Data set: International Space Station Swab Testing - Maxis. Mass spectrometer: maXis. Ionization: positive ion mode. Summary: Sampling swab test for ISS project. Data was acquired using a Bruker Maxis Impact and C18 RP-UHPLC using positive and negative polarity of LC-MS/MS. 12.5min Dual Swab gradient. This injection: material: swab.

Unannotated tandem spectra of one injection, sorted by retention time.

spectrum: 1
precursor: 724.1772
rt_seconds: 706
117.0907: 47
313.1976: 39
351.2247: 37
371.2378: 31
380.2454: 45
380.7453: 28
389.2498: 59
409.2662: 82
409.7678: 41
438.2870: 89
438.7883: 48
447.2905: 67
467.3067: 100
467.8085: 49
496.3300: 86
496.8298: 36
505.3344: 54
525.3492: 62
525.8511: 32
554.3722: 50
563.3750: 54
583.3934: 58
612.4124: 29
621.4171: 67
679.4586: 59
680.4678: 28
706.1503: 46
706.4802: 59

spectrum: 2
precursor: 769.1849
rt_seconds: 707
223.0918: 2
225.1096: 2
229.0984: 2
331.2150: 2
371.2399: 2
380.2404: 2
389.2416: 3
409.2640: 2
445.2771: 5
467.2979: 2
496.3284: 2
525.3660: 2
532.3356: 2
590.8885: 2
706.1349: 2
706.4742: 5
725.4922: 31
725.8276: 18
726.1671: 20
726.5043: 7
744.1790: 4
744.4984: 3
744.8366: 4
745.4988: 3
749.4987: 2
749.8430: 4
766.5414: 3
769.1819: 100

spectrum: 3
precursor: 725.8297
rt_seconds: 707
380.2455: 1
389.2516: 1
409.2660: 1
438.2861: 1
438.7906: 1
447.2910: 1
467.3087: 1
467.8107: 1
496.3293: 1
496.8303: 1
505.3345: 1
525.3492: 1
563.3785: 1
621.4173: 1
679.4601: 1
706.1464: 1
706.4824: 1
725.8298: 100

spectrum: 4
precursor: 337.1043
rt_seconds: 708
121.0986: 5
147.0049: 5
204.0637: 5
249.1089: 4
277.1376: 6
277.1709: 4
335.1791: 12
335.2158: 5
337.1057: 100

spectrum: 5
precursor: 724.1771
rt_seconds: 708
117.0910: 46
157.1027: 23
175.1326: 34
186.1236: 28
351.2244: 33
380.2441: 55
380.7468: 25
389.2514: 50
409.2654: 84
409.7685: 43
438.2873: 100
438.7900: 44
447.2918: 64
467.3098: 91
467.8088: 53
496.3289: 86
496.8300: 46
505.3338: 53
525.3489: 61
525.8491: 31
554.3702: 52
554.8701: 33
563.3751: 49
583.3895: 32
621.4158: 56
679.4573: 52
706.4811: 31

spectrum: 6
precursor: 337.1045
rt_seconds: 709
83.0865: 5
100.0780: 4
109.1014: 3
121.1045: 5
221.1147: 4
277.1390: 9
279.1193: 5
303.3016: 4
335.1446: 5
335.1807: 12
335.2211: 6
337.1048: 100

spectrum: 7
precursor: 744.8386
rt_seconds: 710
725.4951: 91
725.8303: 100
726.1640: 50
726.4973: 23
726.8319: 7
744.8405: 44

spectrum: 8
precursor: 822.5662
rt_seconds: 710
215.1584: 1
216.9264: 2
226.9496: 1
247.8311: 1
248.1691: 1
337.1085: 2
380.2394: 2
409.2668: 2
438.2911: 2
467.3062: 1
467.8087: 2
496.3254: 2
505.3379: 1
524.3392: 1
525.3500: 5
525.8615: 2
583.3938: 1
706.8104: 1
725.4958: 7
725.8298: 9
726.1697: 4
768.8460: 1
769.5205: 1
796.5500: 2
802.8741: 2
803.2165: 2
803.5599: 1
822.5671: 100

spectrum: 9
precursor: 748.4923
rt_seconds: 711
725.4948: 87
725.8288: 100
726.1640: 69
726.4986: 33
726.8351: 14
727.1710: 4
744.8396: 19
745.1755: 19
745.5089: 14
745.8447: 6

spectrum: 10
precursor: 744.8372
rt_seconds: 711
725.4952: 85
725.8296: 100
726.1649: 54
726.4980: 27
726.8351: 6
744.8408: 49

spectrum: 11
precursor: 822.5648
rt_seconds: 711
226.9503: 2
351.2215: 2
380.2549: 2
409.2657: 2
438.7873: 2
467.3047: 2
496.3331: 1
505.3320: 1
525.8589: 2
526.3496: 1
583.3898: 2
612.4176: 2
612.9070: 1
679.4540: 2
725.4891: 6
725.8281: 8
726.1639: 3
726.5068: 1
726.8317: 1
737.5055: 1
744.1710: 1
768.8534: 1
796.5493: 1
801.0452: 1
802.8945: 1
803.2396: 2
816.9659: 1
822.5666: 100

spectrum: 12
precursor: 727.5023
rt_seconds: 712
725.4949: 79
725.8297: 100

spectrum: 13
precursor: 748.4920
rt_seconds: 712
725.4940: 89
725.8284: 100
726.1630: 74
726.4974: 34
726.8326: 9
727.1690: 4
744.8413: 31
745.1748: 27
745.5128: 24
745.8465: 11
746.1789: 4

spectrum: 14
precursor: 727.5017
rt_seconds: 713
725.4951: 81
725.8295: 100

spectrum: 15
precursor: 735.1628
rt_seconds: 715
115.0811: 4
117.0937: 5
158.9657: 3
175.1353: 3
216.9178: 4
226.9528: 3
313.2044: 3
350.2192: 4
380.2438: 6
389.2535: 4
408.7568: 3
409.2685: 8
423.2617: 3
437.2842: 5
438.2876: 7
447.2957: 4
448.2986: 3
467.3060: 3
503.3197: 3
525.3456: 3
583.3861: 5
583.8992: 3
611.9083: 3
679.4512: 5
719.4868: 5
719.8207: 4
731.4820: 4
735.1600: 100

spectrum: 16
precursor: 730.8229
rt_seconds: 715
117.0907: 3
132.9851: 3
216.9200: 4
706.1464: 8
706.4741: 9
706.8142: 7
719.8218: 5
720.1547: 4
725.8463: 3
726.1705: 8
726.5034: 22
726.8306: 26
727.1660: 100
727.5010: 50
727.8377: 17
728.1688: 6
730.8169: 21

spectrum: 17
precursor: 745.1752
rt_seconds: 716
725.4960: 63
725.8287: 71
726.1631: 43
726.4972: 19
726.8278: 5
745.1754: 100

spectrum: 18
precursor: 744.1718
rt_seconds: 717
438.2869: 4
467.3052: 3
496.3275: 4
725.4943: 94
725.8281: 100
726.1642: 55
726.4950: 20
726.8306: 10
744.1710: 75

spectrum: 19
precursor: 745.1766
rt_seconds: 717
725.4952: 36
725.8290: 44
726.1644: 26
726.4983: 11
726.8311: 4
745.1772: 100

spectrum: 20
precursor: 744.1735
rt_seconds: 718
117.0912: 5
409.2635: 5
438.2846: 6
438.7872: 3
447.2917: 5
467.3037: 5
496.3264: 4
505.3355: 4
554.8733: 5
621.4122: 3
725.4951: 93
725.8301: 100
726.1635: 68
726.4993: 27
726.8287: 9
737.5033: 4
744.1721: 79

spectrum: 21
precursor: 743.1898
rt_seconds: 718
117.0903: 5
351.2271: 5
371.2381: 4
380.2434: 8
408.2571: 4
409.2707: 9
409.7666: 6
438.2894: 11
447.2932: 7
467.3058: 6
467.8146: 4
496.3277: 8
496.8314: 6
505.3344: 5
525.3547: 9
525.8574: 4
554.3735: 5
554.8736: 4
563.3756: 4
583.3851: 6
612.4183: 4
612.9199: 5
725.4948: 100
725.8302: 80
726.1680: 36
726.4926: 14
737.5013: 7
740.8483: 5

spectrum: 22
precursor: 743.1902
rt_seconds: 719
186.1223: 5
233.1743: 6
351.2216: 6
380.2442: 7
389.2502: 5
409.2634: 9
409.7652: 5
438.2872: 6
438.7873: 8
447.2909: 9
467.3089: 12
467.8138: 8
496.3194: 8
496.8371: 5
505.3342: 7
525.3499: 10
554.8802: 6
563.3793: 5
612.4100: 4
679.4559: 6
725.4946: 100
725.8310: 79
726.1650: 50
726.4988: 23
726.8263: 4
737.5032: 4
738.5016: 4
740.5059: 4

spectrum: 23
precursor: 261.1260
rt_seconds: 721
90.9775: 59
105.0712: 45
123.0434: 69
132.9884: 70
161.0984: 100
164.0666: 49
164.1089: 72
189.0940: 90
206.1196: 70
220.1675: 56
245.1558: 44
259.1242: 87

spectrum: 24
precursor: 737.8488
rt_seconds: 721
157.1041: 15
351.2228: 21
380.2455: 33
389.2506: 17
408.2603: 17
409.2674: 49
409.7730: 17
437.2870: 15
438.2864: 44
447.2970: 28
467.3093: 48
467.8076: 30
495.3181: 16
496.3320: 41
496.8332: 32
505.3292: 18
524.3395: 14
525.3517: 34
525.8514: 28
554.3671: 23
563.3755: 17
583.3964: 17
621.4163: 20
679.4623: 18
734.8220: 80
735.1641: 100
735.4963: 72
735.8284: 25

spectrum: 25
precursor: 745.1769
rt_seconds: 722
380.2469: 1
409.2661: 1
409.7691: 1
438.2885: 1
438.7849: 1
447.2958: 1
467.3121: 1
496.3272: 1
496.8329: 1
525.3499: 1
621.4208: 1
725.4960: 8
725.8301: 7
726.1652: 4
726.4970: 2
726.8360: 1
737.4962: 1
745.1768: 100

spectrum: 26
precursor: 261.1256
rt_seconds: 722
133.0638: 44
147.1156: 50
161.0961: 42
178.0934: 39
189.0920: 100
204.1040: 39
206.1174: 45
219.1212: 51
220.1677: 55
246.1535: 50

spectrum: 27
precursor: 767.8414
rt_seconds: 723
191.0300: 5
216.9267: 4
725.4934: 9
725.8259: 12
726.1601: 8
726.8395: 3
744.1783: 3
744.5038: 4
744.8430: 100
745.1773: 97
745.5093: 96
745.8430: 24
746.1828: 10
746.5171: 5
764.1877: 10
764.5201: 10
764.8527: 4

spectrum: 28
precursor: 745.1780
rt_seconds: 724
409.2647: 1
438.2878: 1
438.7914: 1
467.3083: 1
496.3322: 1
525.3501: 1
554.3647: 1
563.3777: 1
725.4943: 5
725.8322: 5
726.1647: 3
726.4979: 1
737.5012: 1
745.1785: 100

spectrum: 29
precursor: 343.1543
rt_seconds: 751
105.0342: 100
106.0363: 10
160.9917: 6
163.0757: 84
164.0793: 8
179.0024: 4
197.0129: 5
198.0139: 3
215.0240: 11
238.9977: 5
285.0655: 5
